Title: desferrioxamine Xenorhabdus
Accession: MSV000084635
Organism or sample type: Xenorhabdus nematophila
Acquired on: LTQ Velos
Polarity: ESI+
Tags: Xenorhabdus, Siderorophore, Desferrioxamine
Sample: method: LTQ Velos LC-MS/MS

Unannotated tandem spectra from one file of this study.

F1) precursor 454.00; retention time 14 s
* 209.954	22
* 266.016	19
* 269.043	30
* 295.023	24
* 307.072	17
* 313.046	21
* 375.084	19
* 380.096	52
* 393.087	100
* 406.057	19
* 408.068	96
* 426.061	34
* 436.036	89
* 437.042	40

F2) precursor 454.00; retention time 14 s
* 209.955	22
* 266.017	20
* 269.043	30
* 295.023	24
* 307.071	17
* 313.048	21
* 375.088	19
* 380.096	51
* 393.087	100
* 406.059	19
* 408.069	96
* 426.062	34
* 436.038	88
* 437.042	39

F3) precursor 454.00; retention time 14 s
* 209.951	22
* 253.994	17
* 266.010	20
* 269.036	30
* 295.020	24
* 313.042	22
* 375.083	19
* 380.090	52
* 393.080	100
* 406.054	19
* 408.063	96
* 426.059	34
* 436.034	89
* 437.036	39

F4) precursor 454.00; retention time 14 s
* 209.951	22
* 253.994	17
* 266.010	20
* 269.036	30
* 295.020	24
* 313.042	22
* 375.083	19
* 380.090	52
* 393.080	100
* 406.054	19
* 408.063	96
* 426.059	34
* 436.034	89
* 437.036	39

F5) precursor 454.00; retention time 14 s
* 209.949	22
* 266.010	19
* 269.032	30
* 295.023	25
* 307.060	17
* 313.041	21
* 375.078	19
* 380.090	51
* 393.080	100
* 406.053	19
* 408.060	96
* 426.056	34
* 436.034	91
* 437.037	40

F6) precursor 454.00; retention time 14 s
* 209.949	22
* 266.010	19
* 269.032	30
* 295.023	25
* 307.060	17
* 313.041	21
* 375.078	19
* 380.090	51
* 393.080	100
* 406.053	19
* 408.060	96
* 426.056	34
* 436.034	91
* 437.037	40

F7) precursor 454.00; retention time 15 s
* 209.945	22
* 266.004	20
* 269.032	30
* 295.021	25
* 307.056	17
* 313.038	21
* 375.073	18
* 380.090	51
* 393.076	100
* 406.045	19
* 408.054	97
* 426.047	34
* 436.030	92
* 437.037	41

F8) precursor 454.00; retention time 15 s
* 209.948	22
* 253.992	17
* 266.007	20
* 269.031	30
* 295.023	25
* 313.040	21
* 375.075	19
* 380.094	51
* 393.076	100
* 406.042	19
* 408.054	96
* 426.047	34
* 436.028	90
* 437.036	40

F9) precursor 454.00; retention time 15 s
* 209.947	22
* 266.007	20
* 269.028	30
* 295.022	26
* 307.059	17
* 313.035	22
* 375.071	19
* 380.092	51
* 393.076	100
* 406.046	19
* 408.053	97
* 426.049	34
* 436.031	90
* 437.012	39

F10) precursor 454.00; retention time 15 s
* 209.947	22
* 266.007	20
* 269.028	30
* 295.022	26
* 307.059	17
* 313.035	22
* 375.071	19
* 380.092	51
* 393.076	100
* 406.046	19
* 408.053	97
* 426.049	34
* 436.031	91
* 437.012	39

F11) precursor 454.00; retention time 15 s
* 209.947	22
* 266.006	20
* 269.026	30
* 295.022	26
* 307.057	17
* 313.034	22
* 375.071	19
* 380.090	52
* 393.074	100
* 406.045	19
* 408.053	98
* 426.050	34
* 436.028	91
* 437.010	40

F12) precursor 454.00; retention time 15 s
* 209.942	22
* 266.005	20
* 269.023	29
* 295.015	26
* 307.055	17
* 313.035	22
* 375.069	19
* 380.081	51
* 393.074	100
* 406.044	19
* 408.052	97
* 426.031	33
* 436.028	90
* 437.023	42

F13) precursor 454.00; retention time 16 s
* 209.941	22
* 266.005	20
* 269.022	29
* 295.016	26
* 307.054	17
* 313.035	22
* 375.068	19
* 380.082	51
* 393.075	100
* 406.043	19
* 408.052	96
* 426.030	33
* 436.028	90
* 437.024	42

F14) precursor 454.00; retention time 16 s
* 209.940	22
* 266.002	21
* 269.018	29
* 295.015	25
* 307.046	17
* 313.032	22
* 375.066	19
* 380.081	51
* 393.069	100
* 406.043	19
* 408.051	98
* 426.029	34
* 436.027	92
* 437.024	42

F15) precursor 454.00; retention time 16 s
* 209.940	22
* 266.002	21
* 269.018	30
* 295.015	25
* 307.046	17
* 313.032	22
* 375.066	19
* 380.081	51
* 393.069	100
* 406.043	19
* 408.051	98
* 426.029	34
* 436.027	92
* 437.024	42

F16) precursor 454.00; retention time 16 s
* 209.938	22
* 266.002	20
* 269.017	29
* 295.012	26
* 307.043	17
* 313.028	22
* 375.064	19
* 380.079	51
* 393.068	100
* 406.042	19
* 408.050	97
* 426.028	33
* 436.026	91
* 437.023	41

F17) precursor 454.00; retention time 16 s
* 209.937	23
* 266.005	21
* 269.019	29
* 295.012	25
* 307.042	17
* 313.029	22
* 375.067	19
* 380.085	50
* 393.070	100
* 406.042	19
* 408.047	98
* 426.028	32
* 436.025	90
* 437.024	41

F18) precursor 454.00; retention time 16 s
* 209.937	23
* 266.005	21
* 269.019	29
* 295.012	25
* 307.042	17
* 313.029	22
* 375.067	19
* 380.085	50
* 393.070	100
* 406.042	19
* 408.047	98
* 426.028	32
* 436.025	90
* 437.024	41

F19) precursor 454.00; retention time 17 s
* 209.938	23
* 266.003	21
* 269.018	29
* 295.011	25
* 307.041	17
* 313.026	22
* 375.068	19
* 380.084	51
* 393.069	100
* 406.045	20
* 408.047	98
* 426.027	32
* 436.023	89
* 437.023	40

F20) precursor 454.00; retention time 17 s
* 209.933	24
* 266.007	21
* 269.019	29
* 295.011	24
* 307.045	17
* 313.026	23
* 375.067	18
* 380.088	53
* 393.073	100
* 406.043	20
* 408.047	99
* 426.059	34
* 436.025	92
* 437.024	40

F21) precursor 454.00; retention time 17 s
* 209.933	24
* 266.007	21
* 269.019	29
* 295.011	24
* 307.045	17
* 313.026	23
* 375.067	18
* 380.088	53
* 393.073	100
* 406.043	20
* 408.047	99
* 426.059	34
* 436.025	92
* 437.024	40

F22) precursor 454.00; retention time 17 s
* 209.933	24
* 266.007	21
* 269.021	30
* 295.010	25
* 307.046	17
* 313.026	23
* 375.065	18
* 380.087	53
* 393.073	100
* 406.046	20
* 408.046	98
* 426.058	34
* 436.024	92
* 437.024	40

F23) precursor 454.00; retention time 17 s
* 209.933	5
* 266.007	5
* 269.021	7
* 295.010	5
* 313.026	5
* 375.065	4
* 380.087	12
* 393.073	22
* 406.046	4
* 408.046	22
* 426.058	8
* 436.024	20
* 437.026	9
* 454.004	100

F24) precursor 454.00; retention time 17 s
* 209.938	24
* 266.009	21
* 269.023	29
* 295.015	25
* 307.050	17
* 313.028	23
* 375.068	18
* 380.089	53
* 393.075	100
* 406.050	20
* 408.051	98
* 426.056	33
* 436.027	92
* 437.013	39

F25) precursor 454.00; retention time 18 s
* 209.938	24
* 266.009	21
* 269.023	29
* 295.015	25
* 307.050	17
* 313.028	23
* 375.068	18
* 380.089	53
* 393.075	100
* 406.050	20
* 408.051	98
* 426.056	33
* 436.027	92
* 437.013	39

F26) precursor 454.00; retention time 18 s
* 209.938	24
* 266.009	21
* 269.023	29
* 295.015	25
* 307.050	17
* 313.028	23
* 375.068	18
* 380.089	53
* 393.075	100
* 406.050	20
* 408.051	98
* 426.056	33
* 436.027	92
* 437.013	39

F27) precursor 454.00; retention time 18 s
* 209.934	24
* 266.005	21
* 269.025	29
* 295.014	25
* 307.052	17
* 313.029	23
* 375.066	19
* 380.086	53
* 393.073	100
* 406.050	20
* 408.051	97
* 426.053	33
* 436.026	91
* 437.015	39

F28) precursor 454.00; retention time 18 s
* 209.926	23
* 265.996	21
* 269.019	30
* 295.008	25
* 307.046	17
* 313.024	23
* 375.057	19
* 380.074	56
* 393.065	100
* 406.046	20
* 408.043	98
* 426.042	34
* 436.019	92
* 437.027	41

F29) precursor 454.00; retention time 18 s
* 209.926	23
* 265.996	21
* 269.019	30
* 295.008	25
* 307.046	17
* 313.024	23
* 375.057	19
* 380.074	56
* 393.065	100
* 406.046	20
* 408.043	98
* 426.042	34
* 436.019	92
* 437.027	41

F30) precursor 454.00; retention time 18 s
* 209.926	23
* 265.996	21
* 269.019	30
* 295.008	25
* 307.046	17
* 313.024	23
* 375.057	19
* 380.074	56
* 393.065	100
* 406.046	20
* 408.043	98
* 426.042	34
* 436.019	92
* 437.027	41

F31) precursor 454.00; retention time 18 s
* 209.925	23
* 265.995	20
* 269.015	30
* 293.010	16
* 295.004	25
* 313.021	23
* 375.049	18
* 380.072	53
* 393.062	100
* 406.036	20
* 408.042	95
* 426.037	33
* 436.017	90
* 437.011	38

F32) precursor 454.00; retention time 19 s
* 209.922	22
* 265.992	19
* 269.013	29
* 295.010	26
* 307.049	17
* 313.021	22
* 375.057	18
* 380.069	53
* 393.066	100
* 406.039	20
* 408.045	92
* 426.037	34
* 436.019	89
* 437.021	39

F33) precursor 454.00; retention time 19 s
* 209.922	22
* 265.992	19
* 269.013	29
* 295.010	26
* 307.049	17
* 313.021	22
* 375.057	18
* 380.069	53
* 393.066	100
* 406.039	20
* 408.045	92
* 426.037	34
* 436.019	89
* 437.021	39

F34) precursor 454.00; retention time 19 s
* 209.931	22
* 266.001	19
* 269.022	29
* 295.016	26
* 307.054	17
* 313.026	22
* 375.063	18
* 380.076	53
* 393.070	100
* 406.044	20
* 408.049	92
* 426.041	34
* 436.023	89
* 437.011	38

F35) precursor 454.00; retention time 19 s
* 209.942	22
* 266.001	19
* 269.026	30
* 295.022	25
* 307.050	16
* 313.036	22
* 375.060	18
* 380.082	52
* 393.077	100
* 406.048	20
* 408.050	93
* 426.045	34
* 436.027	90
* 437.013	37

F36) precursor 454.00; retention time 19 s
* 209.943	22
* 266.000	19
* 269.025	30
* 295.020	25
* 307.051	17
* 313.038	22
* 375.061	18
* 380.080	53
* 393.078	100
* 406.048	20
* 408.051	93
* 426.043	35
* 436.027	91
* 437.013	38

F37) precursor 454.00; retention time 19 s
* 209.953	22
* 266.007	19
* 269.032	29
* 295.026	25
* 307.057	17
* 313.045	22
* 375.071	18
* 380.090	52
* 393.088	100
* 406.055	20
* 408.061	93
* 426.058	34
* 436.040	91
* 437.026	38

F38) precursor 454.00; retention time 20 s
* 209.951	22
* 266.009	19
* 269.029	29
* 295.027	25
* 307.052	17
* 313.041	22
* 375.066	17
* 380.089	52
* 393.083	100
* 406.049	20
* 408.060	93
* 426.056	35
* 436.036	90
* 437.025	37

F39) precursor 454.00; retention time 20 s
* 209.951	22
* 266.009	19
* 269.029	29
* 295.027	25
* 307.052	17
* 313.041	22
* 375.066	17
* 380.089	52
* 393.083	100
* 406.049	20
* 408.060	93
* 426.056	35
* 436.036	90
* 437.025	37

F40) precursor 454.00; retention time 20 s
* 209.951	22
* 266.009	19
* 269.029	29
* 295.027	25
* 307.052	17
* 313.041	22
* 375.066	17
* 380.089	52
* 393.083	100
* 406.049	20
* 408.060	93
* 426.056	35
* 436.036	90
* 437.025	37

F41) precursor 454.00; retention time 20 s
* 209.946	22
* 266.007	19
* 269.027	29
* 295.020	24
* 307.049	17
* 313.035	22
* 375.066	18
* 380.090	52
* 393.080	100
* 406.055	20
* 408.056	95
* 426.056	35
* 436.032	90
* 437.016	39

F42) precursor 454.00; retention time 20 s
* 209.948	22
* 266.009	19
* 269.028	29
* 295.020	25
* 307.052	17
* 313.039	22
* 375.071	17
* 380.095	52
* 393.079	100
* 406.055	20
* 408.059	95
* 426.058	35
* 436.034	90
* 437.028	40

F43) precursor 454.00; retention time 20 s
* 209.952	22
* 266.011	18
* 269.030	30
* 295.029	24
* 307.057	17
* 313.045	22
* 375.079	17
* 380.096	51
* 393.085	100
* 406.055	20
* 408.060	95
* 426.044	33
* 436.036	90
* 437.031	41

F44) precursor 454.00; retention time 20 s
* 209.952	22
* 266.010	18
* 269.027	30
* 295.025	24
* 307.059	17
* 313.037	22
* 375.071	17
* 380.091	51
* 393.080	100
* 406.058	20
* 408.054	95
* 426.060	34
* 436.033	88
* 437.018	39

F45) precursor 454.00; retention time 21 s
* 209.947	22
* 266.007	18
* 269.025	29
* 295.021	24
* 307.055	17
* 313.033	22
* 375.069	18
* 380.088	52
* 393.079	100
* 406.055	20
* 408.051	96
* 426.057	35
* 436.031	87
* 437.015	39

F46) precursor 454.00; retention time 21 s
* 209.940	22
* 266.004	18
* 269.024	29
* 295.021	24
* 307.053	17
* 313.032	22
* 375.064	18
* 380.087	51
* 393.074	100
* 406.054	19
* 408.047	96
* 426.054	34
* 436.030	87
* 437.010	38

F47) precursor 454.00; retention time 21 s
* 209.939	22
* 266.002	19
* 269.023	29
* 295.019	24
* 307.051	17
* 313.029	23
* 375.067	18
* 380.085	51
* 393.073	100
* 406.048	20
* 408.047	96
* 426.049	34
* 436.026	87
* 437.019	39
